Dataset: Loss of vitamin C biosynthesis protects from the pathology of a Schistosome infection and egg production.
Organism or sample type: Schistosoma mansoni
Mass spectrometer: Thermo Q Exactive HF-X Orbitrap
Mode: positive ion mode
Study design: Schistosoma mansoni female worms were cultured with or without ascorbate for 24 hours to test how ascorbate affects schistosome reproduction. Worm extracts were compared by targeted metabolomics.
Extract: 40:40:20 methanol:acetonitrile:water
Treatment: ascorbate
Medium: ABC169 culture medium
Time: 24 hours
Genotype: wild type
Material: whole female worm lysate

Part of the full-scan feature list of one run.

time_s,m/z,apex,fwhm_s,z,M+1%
225,785.585,1.9e5,9,-,-
225,812.608,1.8e5,21,-,-
225,227.211,1.8e5,13,-,-
225,796.582,1.8e5,7,-,-
225,221.084,1.5e5,10,-,-
225,313.142,1.1e5,14,-,-
225,113.107,1.1e5,11,-,-
225,348.325,1.0e5,9,-,-
225,77.809,9.5e4,16,-,-
225,109.076,7.9e4,14,-,-
226,203.177,1.3e5,11,-,-
226,522.353,1.2e5,18,-,-
226,97.076,1.1e5,18,-,-
227,102.091,2.0e6,11,-,-
227,319.258,1.8e6,7,-,-
227,246.186,6.3e5,15,1,24
227,84.081,5.3e5,23,-,-
227,245.190,2.4e5,16,-,-
229,141.071,4.6e5,7,-,-
229,74.061,1.7e5,22,-,-
229,355.069,1.4e5,31,-,-
229,114.055,1.1e5,23,-,-
229,176.091,9.6e4,10,-,-
230,446.118,1.7e5,22,-,-
230,122.043,1.6e5,6,-,-
230,280.190,1.4e5,21,-,-
230,833.585,1.2e5,9,-,-
231,83.061,1.5e5,9,-,-
233,235.201,1.7e6,14,1,14
233,118.093,9.9e5,14,-,-
233,239.175,2.3e5,13,-,-
233,165.113,2.2e5,8,-,-
233,127.086,1.3e5,22,-,-
233,734.567,1.0e5,11,-,-
234,176.139,1.3e6,8,-,-
234,79.990,5.3e5,9,-,-
234,119.126,4.0e5,5,-,-
234,97.039,1.4e5,22,-,-
234,172.152,1.2e5,11,-,-
234,213.123,9.3e4,11,-,-
236,118.108,6.5e5,5,-,-
236,144.927,1.0e5,22,-,-
236,395.399,1.0e5,10,-,-
237,651.795,2.0e5,7,-,-
237,313.142,1.7e5,34,-,-
237,144.065,1.2e5,25,-,-
237,145.133,1.2e5,19,-,-
237,129.102,1.1e5,11,-,-
237,762.590,9.6e4,14,-,-
238,186.185,6.1e5,6,-,-
238,172.094,3.7e5,5,-,-
238,194.119,2.6e5,5,-,-
238,119.126,2.4e5,5,-,-
238,228.268,2.2e5,7,-,-
238,117.102,1.6e5,23,-,-
238,82.052,1.1e5,19,-,-
238,98.060,9.9e4,8,-,-
238,235.171,9.7e4,11,-,-
239,100.075,1.5e5,10,-,-
239,111.091,1.1e5,42,-,-
240,229.154,2.0e5,18,-,-
241,839.631,1.2e5,11,-,-
242,369.121,9.8e4,14,-,-
242,116.107,8.9e4,7,-,-
244,176.139,2.1e6,8,-,-
245,251.196,1.5e6,7,-,-
245,323.195,4.0e5,8,-,-
245,105.042,3.2e5,11,-,-
245,117.749,2.6e5,7,-,-
245,130.050,1.8e5,50,-,-
245,759.570,1.8e5,11,-,-
245,203.138,1.4e5,16,-,-
245,269.100,1.2e5,9,-,-
245,76.039,1.2e5,39,-,-
245,96.044,1.0e5,8,-,-
245,137.065,1.0e5,15,-,-
246,120.093,2.9e5,18,-,-
246,233.149,2.5e5,14,-,-
246,540.284,1.4e5,11,-,-
246,185.091,7.5e4,9,-,-
247,118.075,1.0e6,7,-,-
247,118.038,4.0e5,16,-,-
247,118.073,3.7e5,6,-,-
247,377.144,2.7e5,16,-,-
247,72.081,1.5e5,31,-,-
247,237.123,1.1e5,9,-,-
247,77.864,8.9e4,6,-,-
247,235.171,8.4e4,7,-,-
248,221.084,1.5e5,31,-,-
249,124.087,1.0e6,6,-,-
249,138.091,6.6e5,7,-,-
249,114.091,5.5e5,25,-,-
249,120.081,2.0e5,8,-,-
249,135.120,1.8e5,14,-,-
249,88.021,9.2e4,15,-,-
252,114.055,2.1e5,29,-,-
252,159.112,1.9e5,24,-,-
252,110.060,9.7e4,6,-,-
253,445.118,6.4e5,30,-,-
253,371.100,4.3e5,77,-,-
253,429.087,3.1e5,17,-,-
253,128.107,1.9e5,24,-,-
253,119.152,1.6e5,31,-,-
253,147.112,1.1e5,33,-,-
254,463.145,2.2e5,28,-,-
254,295.102,1.2e5,29,-,-
255,251.196,2.1e6,5,-,-
255,236.168,1.0e6,5,-,-
255,118.425,6.8e5,6,-,-
255,117.749,6.8e5,6,-,-
255,95.060,5.8e5,9,-,-
255,231.144,5.5e5,5,-,-
255,234.076,3.6e5,28,-,-
255,161.032,3.1e5,7,-,-
255,115.069,2.5e5,16,-,-
255,119.113,2.4e5,31,-,-
255,158.154,1.7e5,15,-,-
255,97.076,1.2e5,17,-,-
255,78.956,1.2e5,19,-,-
255,100.339,9.4e4,6,-,-
256,104.070,1.2e6,56,-,-
256,104.107,6.4e5,10,-,-
256,93.044,4.1e5,16,-,-
256,167.089,1.3e5,7,-,-
257,118.062,2.1e6,6,-,-
257,128.070,3.3e5,39,-,-
257,86.060,2.5e5,38,-,-
257,402.178,2.3e5,31,-,-
257,368.159,1.7e5,10,-,-
257,113.107,1.7e5,24,-,-
258,197.000,2.2e5,25,-,-
258,447.115,1.7e5,13,-,-
260,119.083,1.0e6,16,-,-
260,140.053,2.2e5,42,-,-
260,117.734,2.0e5,36,-,-
260,118.440,1.7e5,22,-,-
260,241.154,1.6e5,17,-,-
260,111.091,1.4e5,26,-,-
260,109.101,1.0e5,10,-,-
261,223.063,2.0e5,25,-,-
261,355.069,1.6e5,13,-,-
261,789.616,1.0e5,7,-,-
262,462.145,6.0e5,14,-,-
262,136.021,2.0e5,31,-,-
262,728.908,1.9e5,11,-,-
262,758.566,1.6e5,13,-,-
263,118.082,1.3e6,18,-,-
263,74.097,3.6e5,7,-,-
263,112.087,2.7e5,24,-,-
264,149.023,3.4e5,10,-,-
264,446.118,2.3e5,22,-,-
264,160.901,1.9e5,25,-,-
264,203.138,1.7e5,10,-,-
265,118.263,1.2e5,5,-,-
265,100.112,8.1e4,8,-,-
266,115.086,1.4e6,9,-,-
266,689.901,1.6e5,6,-,-
266,146.081,1.5e5,25,-,-
266,100.075,1.5e5,14,-,-
266,117.102,1.3e5,26,-,-
266,162.075,1.3e5,16,-,-
266,419.315,1.2e5,6,-,-
266,491.303,1.0e5,7,-,-
266,372.101,9.8e4,18,-,-
268,127.123,5.9e5,7,-,-
268,275.118,2.1e5,18,-,-
268,128.953,2.1e5,24,-,-
268,728.405,2.0e5,18,-,-
268,837.616,1.8e5,8,-,-
268,187.126,1.6e5,28,-,-
268,258.144,1.3e5,13,-,-
268,147.112,1.1e5,15,-,-
269,104.107,5.3e5,7,-,-
269,80.049,1.8e5,48,-,-
269,287.207,1.2e5,6,-,-
270,118.078,1.2e6,14,-,-
270,118.094,9.7e5,14,-,-
270,77.863,1.2e5,23,-,-
271,124.087,3.6e5,13,-,-
271,113.107,1.5e5,9,-,-
273,118.135,2.1e5,9,-,-
273,689.400,1.7e5,14,-,-
276,189.123,2.4e5,14,-,-
276,132.987,2.0e5,12,-,-
276,78.955,1.5e5,14,-,-
276,138.049,1.4e5,14,-,-
277,120.093,4.3e5,9,-,-
277,124.039,3.5e5,5,-,-
277,114.055,1.6e5,13,-,-
277,834.598,1.5e5,8,-,-
277,221.084,1.1e5,15,-,-
279,118.425,3.6e5,6,-,-
279,219.133,3.3e5,10,-,-
279,140.099,2.1e5,29,-,-
279,87.091,1.4e5,31,-,-
279,145.133,1.4e5,28,-,-
281,118.084,2.1e6,9,-,-
283,236.168,9.2e5,5,-,-
283,127.123,4.6e5,11,-,-
283,105.042,4.6e5,6,-,-
283,159.027,2.2e5,25,-,-
283,113.107,1.9e5,11,-,-
283,786.599,1.7e5,9,-,-
283,78.956,1.6e5,9,-,-
283,788.613,1.5e5,9,-,-
284,130.049,1.4e5,8,-,-
286,111.044,8.1e4,9,-,-
288,104.107,1.1e6,7,-,-
288,782.566,6.8e5,20,-,-
288,225.414,6.0e5,9,-,-
288,104.992,5.8e5,16,-,-
288,760.582,5.5e5,16,-,-
288,119.086,5.4e5,9,-,-
288,269.160,4.0e5,6,-,-
288,140.099,2.8e5,10,-,-
288,199.000,2.5e5,6,-,-
288,214.091,2.3e5,8,-,-
288,808.582,2.3e5,14,-,-
288,70.065,1.9e5,16,-,-
288,223.063,1.9e5,14,-,-
288,260.159,1.6e5,9,-,-
288,144.065,1.5e5,7,-,-
289,123.055,2.0e6,7,-,-
289,222.054,1.8e5,5,-,-
289,147.112,1.7e5,7,-,-
289,97.039,1.4e5,8,-,-
289,98.060,9.4e4,10,-,-
292,126.055,1.3e6,11,-,-
292,241.154,5.3e5,13,-,-
292,189.123,4.6e5,10,-,-
292,287.206,3.7e5,10,-,-
293,141.071,1.5e6,7,-,-
295,79.990,9.0e5,6,-,-
295,118.038,7.3e5,9,-,-
295,90.091,5.4e5,14,-,-
295,206.077,4.5e5,10,-,-
295,84.081,3.5e5,29,-,-
295,491.304,3.0e5,14,-,-
296,445.118,5.7e5,20,-,-
297,171.112,4.5e5,14,-,-
297,134.027,4.4e5,10,-,-
297,261.087,4.4e5,7,-,-
297,156.005,2.5e5,15,-,-
297,156.078,2.5e5,13,-,-
299,206.991,3.9e5,17,-,-
299,122.081,3.3e5,14,-,-
299,140.002,2.5e5,15,-,-
299,77.807,2.3e5,10,-,-
301,118.425,1.7e6,5,-,-
301,235.174,8.7e5,6,-,-
301,119.152,8.6e5,11,-,-
301,117.034,8.2e5,17,-,-
301,144.080,6.7e5,5,-,-
301,107.049,4.5e5,11,-,-
301,177.142,4.2e5,18,-,-
301,176.091,3.0e5,8,-,-
302,810.598,4.1e5,17,-,-
304,235.098,1.4e6,5,-,-
304,235.156,1.2e6,7,-,-
304,120.078,6.1e5,7,-,-
304,140.037,5.5e5,18,-,-
304,77.840,2.5e5,19,-,-
306,123.055,6.5e5,9,-,-
306,102.055,4.4e5,16,-,-
307,74.060,6.1e5,14,-,-
307,77.806,4.7e5,14,-,-
308,117.749,2.0e6,10,-,-
309,220.117,1.1e6,8,-,-
309,91.054,7.5e5,11,-,-
310,237.171,5.5e5,11,-,-
314,333.132,6.7e5,8,-,-
315,117.750,1.5e6,7,-,-
315,254.138,1.2e6,7,-,-
318,216.053,5.5e5,11,-,-
318,208.990,2.8e5,10,-,-
319,225.415,2.2e6,3,-,-
320,317.154,5.6e5,10,-,-
321,119.152,1.4e6,19,-,-
321,195.599,1.2e6,11,-,-
323,469.321,1.6e6,7,-,-
323,117.734,1.1e6,15,-,-
324,225.413,1.8e6,9,-,-
324,118.440,1.1e6,11,-,-
324,117.034,1.1e6,17,-,-
324,77.875,6.5e5,26,-,-
326,236.161,1.3e6,11,-,-
326,77.818,6.5e5,23,-,-
327,235.099,1.9e6,11,-,-
327,235.233,1.8e6,10,-,-
327,300.470,1.2e6,14,-,-
327,118.439,1.1e6,18,-,-
327,102.055,1.0e6,20,-,-
327,77.807,8.0e5,7,-,-
327,445.118,7.7e5,14,-,-
327,77.841,5.5e5,9,-,-
330,152.054,7.3e5,6,-,-
332,104.070,1.3e6,7,-,-
332,258.021,8.4e5,5,-,-
332,242.044,5.5e5,5,-,-
333,201.052,1.3e6,8,-,-
333,138.054,1.2e6,7,-,-
333,299.043,8.8e5,9,-,-
333,201.018,6.3e5,6,-,-
334,370.200,9.9e5,5,-,-
334,283.069,8.2e5,9,-,-
334,362.085,4.0e5,5,-,-
335,617.153,4.8e5,6,-,-
335,521.167,3.8e5,8,-,-
336,499.172,1.3e6,7,-,-
336,539.116,7.6e5,9,-,-
336,541.113,6.5e5,7,-,-
336,167.047,3.5e5,9,-,-
337,240.102,4.7e5,6,-,-
338,239.133,1.8e6,12,-,-
338,104.053,1.3e6,6,-,-
338,204.994,9.0e5,40,-,-
338,206.077,7.0e5,8,-,-
338,84.081,6.3e5,7,-,-
338,759.265,4.4e5,6,-,-
338,357.188,3.6e5,14,-,-
340,302.113,1.9e6,9,-,-
340,239.126,1.6e6,12,-,-
340,239.084,1.3e6,11,-,-
340,318.078,6.4e5,10,-,-
340,128.070,3.9e5,6,-,-
341,263.083,9.7e5,11,-,-
341,104.992,4.1e5,10,-,-
342,240.082,1.7e6,6,-,-
342,975.382,1.7e6,11,1,42
342,953.400,1.5e6,6,1,37
342,238.135,1.4e6,11,-,-
342,152.037,1.3e6,9,-,-
342,388.156,1.3e6,8,-,-
342,221.095,1.2e6,7,-,-
342,503.198,1.2e6,8,-,-
342,536.251,1.2e6,6,-,-
342,72.081,9.5e5,11,-,-
342,753.257,8.5e5,9,-,-
342,265.102,7.1e5,10,-,-
342,242.186,6.0e5,8,-,-
342,236.084,5.5e5,11,-,-
342,119.299,4.5e5,7,-,-
342,113.107,4.3e5,11,-,-
342,97.076,3.8e5,12,-,-
342,144.081,3.5e5,15,-,-
342,74.537,3.3e5,9,-,-
343,262.091,1.9e6,10,-,-
343,279.059,1.3e6,11,-,-
343,774.349,7.5e5,7,-,-
343,299.150,7.3e5,14,-,-
343,84.044,5.8e5,10,-,-
343,238.092,4.2e5,6,-,-
343,77.807,4.0e5,8,-,-
344,450.192,1.0e6,9,-,-
344,206.100,5.9e5,15,-,-
344,298.249,4.4e5,8,-,-
344,99.091,3.2e5,14,-,-
344,77.841,3.0e5,10,-,-
345,244.093,1.7e6,11,-,-
345,212.104,8.8e5,6,-,-
345,300.159,6.3e5,6,-,-
345,74.060,6.0e5,10,-,-
345,443.194,6.0e5,15,-,-
345,81.045,4.7e5,5,-,-
346,127.050,1.5e6,6,-,-
346,239.087,1.4e6,12,-,-
346,482.190,1.2e6,8,-,-
346,130.049,8.0e5,27,-,-
346,261.143,7.7e5,5,-,-
346,244.128,3.8e5,5,-,-
347,272.125,7.4e5,12,-,-
347,177.086,4.5e5,7,-,-
347,118.065,3.9e5,6,-,-
347,125.071,3.1e5,9,-,-
347,378.132,3.0e5,7,-,-
347,118.425,2.4e5,8,-,-
347,118.070,1.7e5,7,-,-
349,213.123,4.9e5,9,-,-
349,230.139,3.5e5,6,-,-
349,186.123,2.8e5,5,-,-
349,84.064,2.3e5,9,-,-
349,117.749,2.3e5,8,-,-
349,97.039,1.5e5,7,-,-
350,104.070,2.0e6,20,-,-
350,521.167,6.2e5,6,-,-
350,96.044,1.4e5,7,-,-
350,227.139,1.3e5,7,-,-
351,95.060,1.4e6,19,-,-
351,204.086,6.6e5,8,-,-
351,243.108,4.8e5,10,-,-
351,174.038,3.3e5,9,-,-
351,120.065,3.1e5,10,-,-
351,170.092,3.0e5,9,-,-
351,360.179,2.7e5,8,-,-
351,186.076,2.1e5,10,-,-
351,210.123,2.0e5,8,-,-
351,253.129,1.3e5,9,-,-
352,118.097,4.7e5,10,-,-
352,212.100,4.1e5,10,-,-
352,266.074,3.1e5,6,-,-
